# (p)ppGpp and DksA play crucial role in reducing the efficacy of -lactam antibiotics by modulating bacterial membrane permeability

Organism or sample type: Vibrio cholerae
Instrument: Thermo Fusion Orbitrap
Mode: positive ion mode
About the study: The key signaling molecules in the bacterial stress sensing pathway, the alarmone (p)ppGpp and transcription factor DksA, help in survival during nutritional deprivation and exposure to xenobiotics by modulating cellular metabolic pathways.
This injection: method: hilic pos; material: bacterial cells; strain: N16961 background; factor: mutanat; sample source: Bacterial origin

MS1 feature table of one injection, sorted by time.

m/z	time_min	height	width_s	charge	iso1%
764.349	2.73	6.5e3	14	-	-
250.191	2.73	5.3e3	7	-	-
663.790	2.73	4.9e3	11	-	-
513.928	2.73	4.7e3	9	-	-
166.951	2.76	3.4e4	9	-	-
247.210	2.76	2.3e4	25	-	-
235.119	2.76	2.0e4	19	-	-
792.596	2.76	2.0e4	18	1	46
269.101	2.76	2.0e4	19	-	-
188.092	2.76	1.7e4	7	-	-
439.995	2.76	1.4e4	14	-	-
582.423	2.76	1.3e4	25	1	50
187.108	2.76	1.2e4	27	-	-
258.170	2.76	1.1e4	21	-	-
144.066	2.76	1.0e4	7	-	-
396.801	2.76	1.0e4	19	2	67
585.863	2.76	7.4e3	14	-	-
360.195	2.76	7.0e3	16	-	-
310.223	2.76	6.9e3	14	-	-
365.062	2.76	6.6e3	12	-	-
199.206	2.76	6.3e3	19	-	-
459.980	2.76	6.1e3	9	-	-
804.698	2.76	5.6e3	21	-	-
200.023	2.76	5.5e3	11	-	-
424.022	2.76	5.1e3	14	-	-
277.072	2.76	4.7e3	18	-	-
151.097	2.76	4.5e3	25	-	-
189.890	2.76	4.5e3	28	-	-
288.192	2.79	2.3e4	9	-	-
234.917	2.79	1.6e4	18	-	-
842.638	2.79	1.5e4	64	-	-
823.705	2.79	9.5e3	32	-	-
484.350	2.79	9.4e3	16	-	-
834.649	2.79	8.9e3	28	-	-
564.338	2.79	8.9e3	46	-	-
818.675	2.79	7.9e3	21	-	-
137.107	2.79	5.5e3	12	-	-
115.075	2.79	5.4e3	30	-	-
357.240	2.79	5.2e3	58	-	-
701.409	2.79	5.1e3	34	-	-
785.766	2.79	4.9e3	27	-	-
838.643	2.82	2.3e4	27	-	-
840.641	2.82	1.8e4	34	-	-
861.570	2.82	1.7e4	28	-	-
836.646	2.82	1.7e4	35	-	-
158.013	2.82	1.5e4	28	-	-
291.049	2.82	1.3e4	18	-	-
721.507	2.82	9.8e3	27	-	-
343.267	2.82	8.9e3	21	-	-
164.057	2.82	7.8e3	14	-	-
808.693	2.82	7.6e3	18	-	-
298.726	2.82	6.6e3	12	-	-
199.169	2.82	6.4e3	23	-	-
139.148	2.82	6.1e3	18	-	-
891.449	2.82	4.9e3	11	-	-
166.072	2.85	6.7e4	18	-	-
327.094	2.85	5.9e4	9	-	-
365.050	2.85	3.1e4	7	-	-
332.218	2.85	3.0e4	14	-	-
205.047	2.85	2.2e4	14	-	-
841.601	2.85	1.2e4	30	-	-
826.664	2.85	1.2e4	32	-	-
901.432	2.85	1.0e4	25	-	-
204.028	2.85	9.8e3	18	-	-
847.593	2.85	9.0e3	30	-	-
878.505	2.85	9.0e3	27	-	-
806.695	2.85	6.8e3	23	-	-
314.217	2.85	6.8e3	21	-	-
905.426	2.85	6.5e3	64	-	-
158.096	2.85	6.2e3	172	-	-
99.081	2.85	5.7e3	39	-	-
289.237	2.85	5.1e3	27	-	-
911.342	2.85	5.1e3	37	-	-
760.220	2.85	4.9e3	27	-	-
948.245	2.85	4.4e3	12	-	-
189.073	2.88	3.0e4	16	-	-
217.155	2.88	2.7e4	9	-	-
126.066	2.88	2.3e4	16	-	-
188.825	2.88	1.6e4	28	-	-
824.667	2.88	1.5e4	28	-	-
882.499	2.88	1.5e4	19	-	-
857.576	2.88	1.4e4	30	-	-
134.027	2.88	1.0e4	14	-	-
862.531	2.88	9.4e3	30	-	-
266.753	2.88	6.9e3	20	-	-
924.359	2.88	6.8e3	11	-	-
929.313	2.88	6.1e3	20	-	-
427.378	2.88	5.8e3	27	-	-
829.622	2.88	5.7e3	23	-	-
925.319	2.88	5.7e3	16	-	-
867.486	2.88	5.5e3	20	-	-
226.180	2.88	5.3e3	21	-	-
205.086	2.88	4.5e3	21	-	-
260.761	2.91	4.2e4	138	-	-
234.178	2.91	2.9e4	353	-	-
845.596	2.91	1.5e4	34	-	-
820.672	2.91	1.4e4	32	-	-
908.384	2.91	1.1e4	16	-	-
203.081	2.91	1.0e4	211	-	-
863.567	2.91	9.6e3	74	-	-
903.428	2.91	9.2e3	46	-	-
170.854	2.91	8.8e3	135	-	-
448.254	2.91	8.1e3	165	-	-
868.522	2.91	8.0e3	34	-	-
251.205	2.91	7.9e3	254	-	-
865.564	2.91	7.6e3	25	-	-
849.590	2.91	7.1e3	25	-	-
482.559	2.91	7.0e3	62	-	-
904.389	2.91	6.3e3	51	-	-
931.311	2.91	5.0e3	11	-	-
945.287	2.91	4.8e3	11	-	-
134.063	2.91	4.6e3	66	-	-
159.113	2.91	4.6e3	14	-	-
226.159	2.91	4.5e3	19	-	-
273.181	2.94	5.7e4	11	1	12
114.894	2.94	4.1e4	204	-	-
331.234	2.94	2.4e4	11	-	-
244.787	2.94	2.4e4	142	-	-
186.828	2.94	2.3e4	140	-	-
311.137	2.94	2.2e4	9	-	-
822.669	2.94	1.6e4	53	-	-
859.573	2.94	1.6e4	25	-	-
490.265	2.94	1.5e4	165	-	-
297.240	2.94	1.4e4	28	-	-
864.528	2.94	1.4e4	28	-	-
866.525	2.94	1.3e4	30	-	-
378.149	2.94	1.3e4	23	-	-
544.512	2.94	1.2e4	23	-	-
174.128	2.94	1.1e4	160	-	-
880.502	2.94	1.0e4	67	-	-
618.444	2.94	9.3e3	12	-	-
884.496	2.94	9.2e3	64	-	-
320.288	2.94	8.8e3	275	-	-
267.134	2.94	8.1e3	7	-	-
562.483	2.94	7.9e3	20	-	-
899.434	2.94	7.7e3	27	-	-
922.361	2.94	7.1e3	27	-	-
825.627	2.94	6.9e3	25	-	-
850.551	2.94	6.8e3	28	-	-
910.381	2.94	6.7e3	11	-	-
620.441	2.94	6.4e3	51	-	-
218.175	2.94	6.2e3	11	-	-
839.604	2.94	6.0e3	58	-	-
558.488	2.94	6.0e3	62	-	-
322.259	2.94	5.8e3	28	-	-
860.534	2.94	5.5e3	12	-	-
248.097	2.94	5.4e3	20	-	-
170.129	2.94	5.4e3	12	-	-
325.212	2.94	4.8e3	7	-	-
489.034	2.94	4.5e3	18	-	-
920.364	2.94	4.4e3	12	-	-
221.138	2.94	4.4e3	14	-	-
143.118	2.97	5.1e4	16	-	-
221.671	2.97	4.3e4	25	-	-
385.343	2.97	3.4e4	9	1	28
415.102	2.97	2.1e4	23	1	17
340.685	2.97	1.1e4	62	-	-
115.123	2.97	9.7e3	12	-	-
178.107	2.97	8.9e3	11	-	-
215.125	2.97	8.4e3	39	-	-
869.484	2.97	7.0e3	64	-	-
530.535	2.97	6.9e3	20	-	-
855.579	2.97	6.7e3	21	-	-
72.081	2.97	6.5e3	27	-	-
890.413	2.97	6.0e3	64	-	-
300.202	2.97	5.9e3	27	-	-
870.520	2.97	5.8e3	18	-	-
445.120	2.97	5.6e3	34	-	-
553.369	2.97	5.2e3	12	-	-
321.166	3.00	6.0e4	7	-	-
318.202	3.00	2.4e4	12	-	-
171.028	3.00	2.1e4	18	-	-
446.239	3.00	1.6e4	163	1	24
155.054	3.00	1.4e4	14	-	-
202.154	3.00	1.1e4	11	-	-
541.348	3.00	7.0e3	7	-	-
302.746	3.00	6.6e3	20	-	-
227.139	3.00	6.3e3	7	-	-
413.276	3.00	5.5e3	18	-	-
461.243	3.00	5.4e3	7	-	-
846.556	3.00	5.4e3	16	-	-
373.245	3.00	5.1e3	20	-	-
686.201	3.00	4.4e3	18	-	-
336.046	3.03	3.2e4	7	-	-
186.076	3.03	3.0e4	7	-	-
425.952	3.03	2.3e4	7	-	-
127.073	3.03	2.0e4	16	-	-
501.882	3.03	1.3e4	7	-	-
575.814	3.03	1.2e4	7	-	-
232.154	3.03	1.0e4	9	-	-
318.191	3.03	8.0e3	161	-	-
368.242	3.03	7.3e3	156	-	-
871.480	3.03	5.9e3	58	-	-
298.115	3.03	5.4e3	16	-	-
976.127	3.03	5.0e3	12	-	-
439.330	3.06	3.3e4	5	-	-
328.223	3.06	2.2e4	16	-	-
162.058	3.06	2.0e4	9	-	-
75.100	3.06	5.2e3	35	-	-
359.229	3.09	2.3e4	9	-	-
883.460	3.09	7.6e3	71	-	-
355.830	3.09	7.2e3	12	-	-
507.690	3.09	6.6e3	18	-	-
273.803	3.09	6.0e3	58	-	-
133.072	3.09	5.8e3	11	-	-
505.693	3.09	5.7e3	12	-	-
215.845	3.09	5.5e3	57	-	-
377.146	3.12	6.0e4	27	-	-
134.033	3.12	5.2e4	18	-	-
342.264	3.12	4.2e4	18	1	17
224.091	3.12	4.1e4	16	-	-
113.048	3.12	3.2e4	16	-	-
202.216	3.12	3.2e4	9	-	-
392.218	3.12	2.9e4	12	1	17
293.244	3.12	2.4e4	18	-	-
245.076	3.12	2.0e4	16	-	-
95.024	3.12	1.6e4	19	-	-
521.667	3.12	6.9e3	14	-	-
373.801	3.12	4.7e3	14	-	-
386.265	3.15	3.2e4	9	-	-
261.050	3.15	3.2e4	14	-	-
170.104	3.15	2.2e4	16	-	-
187.962	3.15	1.7e4	16	-	-
444.318	3.15	1.4e4	7	-	-
389.240	3.15	9.9e3	9	-	-
171.988	3.15	7.7e3	16	-	-
357.827	3.15	5.7e3	12	-	-
231.170	3.18	5.7e4	7	-	-
288.253	3.18	5.0e4	7	-	-
233.150	3.18	4.7e4	7	-	-
304.187	3.18	1.6e4	9	-	-
477.309	3.18	1.3e4	14	-	-
260.186	3.18	8.3e3	21	-	-
399.260	3.18	6.4e3	7	-	-
174.185	3.21	5.9e4	5	-	-
130.159	3.21	4.0e4	9	-	-
358.207	3.21	2.3e4	7	-	-
402.233	3.21	1.9e4	5	-	-
192.175	3.21	1.8e4	5	-	-
446.260	3.21	1.4e4	12	-	-
463.255	3.21	9.0e3	14	-	-
274.176	3.21	9.0e3	7	-	-
611.185	3.21	6.6e3	64	-	-
236.915	3.21	6.2e3	11	-	-
165.114	3.21	5.2e3	14	-	-
112.036	3.21	5.0e3	12	-	-
299.869	3.21	4.5e3	9	-	-
733.996	3.24	3.6e4	7	-	-
731.999	3.24	3.2e4	7	-	-
754.925	3.24	3.0e4	7	-	-
735.993	3.24	2.3e4	9	-	-
314.181	3.24	2.1e4	7	-	-
737.990	3.24	1.9e4	11	-	-
730.002	3.24	1.4e4	9	-	-
771.860	3.24	1.1e4	14	-	-
657.393	3.24	7.6e3	7	-	-
760.917	3.24	7.0e3	12	-	-
763.875	3.24	5.1e3	12	-	-
510.327	3.24	4.8e3	21	-	-
171.149	3.26	6.1e4	213	1	13
200.165	3.26	2.0e4	7	-	-
291.084	3.26	1.3e4	7	-	-
247.058	3.26	1.2e4	7	-	-
270.155	3.26	1.2e4	7	-	-
202.155	3.26	9.2e3	14	-	-
429.271	3.26	7.8e3	14	-	-
343.311	3.26	6.8e3	12	-	-
974.130	3.26	5.8e3	9	-	-
781.846	3.26	5.5e3	23	-	-
764.348	3.26	4.8e3	19	-	-
976.127	3.26	4.8e3	14	-	-
102.091	3.29	4.7e4	44	-	-
74.060	3.29	1.6e4	27	-	-
150.112	3.29	1.4e4	34	-	-
929.313	3.29	5.9e3	32	-	-
855.578	3.29	5.5e3	41	-	-
922.360	3.29	5.4e3	19	-	-
849.590	3.29	5.2e3	12	-	-
202.144	3.32	1.6e4	11	-	-
499.349	3.32	1.2e4	7	-	-
345.213	3.32	9.1e3	16	-	-
255.243	3.32	7.6e3	199	-	-
362.974	3.32	5.5e3	14	-	-
876.508	3.32	5.1e3	9	-	-
550.629	3.32	4.7e3	25	-	-
158.154	3.35	2.7e4	25	-	-
829.622	3.35	5.9e3	37	-	-
578.317	3.35	5.6e3	16	-	-
825.627	3.35	5.4e3	16	-	-
806.695	3.35	4.8e3	27	-	-
81.045	3.35	4.8e3	19	-	-
380.131	3.38	8.4e3	12	-	-
827.625	3.38	5.4e3	39	-	-
602.470	3.38	5.0e3	30	-	-
828.660	3.38	4.4e3	11	-	-
220.118	3.41	6.4e4	9	-	-
484.254	3.41	4.4e4	165	-	-
246.243	3.41	4.2e4	9	1	16
288.928	3.41	6.2e3	7	-	-
282.279	3.41	5.8e3	44	-	-
439.640	3.41	5.7e3	32	-	-
450.610	3.41	5.0e3	16	-	-
263.139	3.44	1.9e4	9	-	-
201.419	3.44	1.7e4	14	-	-
202.946	3.44	1.6e4	12	-	-
217.155	3.44	1.0e4	7	-	-
328.223	3.44	7.9e3	16	-	-
306.740	3.44	4.4e3	16	-	-
198.185	3.44	4.4e3	14	-	-
203.177	3.47	4.6e4	19	-	-
346.222	3.47	1.1e4	12	-	-
202.349	3.47	1.0e4	14	-	-
296.210	3.47	7.3e3	28	-	-
402.959	3.47	5.2e3	16	-	-
414.215	3.50	4.2e4	7	-	-
434.313	3.50	3.8e4	9	-	-
421.317	3.50	1.5e4	9	-	-
202.145	3.50	1.4e4	11	-	-
453.167	3.50	9.9e3	21	-	-
473.265	3.50	8.8e3	55	-	-
395.293	3.50	8.3e3	46	-	-
202.209	3.50	7.8e3	14	-	-
588.798	3.50	7.3e3	19	-	-
270.085	3.50	6.5e3	19	-	-
290.171	3.50	6.2e3	18	-	-
516.862	3.50	4.9e3	16	-	-
380.977	3.53	2.7e4	19	-	-
267.072	3.53	2.1e4	19	-	-
94.065	3.53	2.0e4	349	-	-
224.078	3.53	1.8e4	19	-	-
210.076	3.53	1.6e4	25	-	-
537.168	3.53	1.3e4	18	-	-
514.865	3.53	1.2e4	19	-	-
262.034	3.53	1.0e4	18	-	-
261.196	3.53	9.7e3	9	-	-
285.083	3.53	8.9e3	19	-	-
480.280	3.53	7.7e3	172	-	-
664.727	3.53	7.3e3	19	-	-
316.175	3.53	7.2e3	7	-	-
586.801	3.53	6.3e3	7	-	-
761.878	3.53	5.7e3	28	-	-
389.095	3.53	5.3e3	50	-	-
419.671	3.53	5.1e3	57	-	-
850.551	3.53	5.1e3	35	-	-
404.143	3.53	4.9e3	11	-	-
385.342	3.56	3.5e4	11	1	24
219.134	3.56	2.1e4	12	-	-
308.041	3.56	1.2e4	18	-	-
382.974	3.56	1.2e4	18	-	-
420.930	3.56	1.1e4	18	-	-
528.842	3.56	1.0e4	18	-	-
604.771	3.56	8.8e3	16	-	-
314.146	3.56	8.2e3	14	-	-
323.039	3.56	7.8e3	18	-	-
367.000	3.56	5.6e3	12	-	-
236.915	3.56	5.5e3	30	-	-
376.678	3.56	5.3e3	55	-	-
590.795	3.56	4.9e3	14	-	-
860.534	3.56	4.4e3	27	-	-
121.040	3.59	4.7e4	11	-	-
402.212	3.59	3.4e4	12	1	18
327.141	3.59	2.5e4	16	-	-
575.125	3.59	2.1e4	14	1	23
418.932	3.59	1.9e4	19	-	-
345.000	3.59	1.6e4	19	-	-
365.003	3.59	1.4e4	19	-	-
530.839	3.59	1.2e4	18	-	-
662.730	3.59	1.2e4	16	-	-
512.868	3.59	9.8e3	18	-	-
316.088	3.59	8.6e3	19	-	-
187.144	3.59	8.4e3	12	-	-
320.182	3.59	7.5e3	7	-	-
334.303	3.59	7.3e3	142	-	-
139.070	3.59	6.7e3	23	-	-
532.836	3.59	6.4e3	14	-	-
759.222	3.59	6.2e3	145	-	-
220.902	3.59	6.1e3	90	-	-
606.769	3.59	5.7e3	11	-	-
349.733	3.59	5.4e3	34	-	-
562.483	3.59	5.1e3	28	-	-
490.548	3.59	4.7e3	18	-	-
306.300	3.59	4.6e3	16	-	-
140.047	3.62	1.7e4	7	-	-
305.028	3.62	1.1e4	16	-	-
818.359	3.62	1.1e4	156	-	-
138.043	3.62	1.0e4	21	-	-
680.701	3.62	6.7e3	12	-	-
454.909	3.62	6.6e3	16	-	-
474.574	3.62	5.9e3	35	-	-
530.535	3.62	5.4e3	25	-	-
510.328	3.62	5.2e3	14	-	-
456.906	3.62	5.1e3	12	-	-
612.182	3.62	4.7e3	14	-	-
170.129	3.62	4.6e3	28	-	-
233.150	3.65	1.5e4	12	-	-
231.170	3.65	1.4e4	12	-	-
499.349	3.65	6.6e3	7	-	-
407.996	3.65	6.4e3	18	-	-
352.048	3.65	5.9e3	16	-	-
338.342	3.65	4.8e3	32	-	-
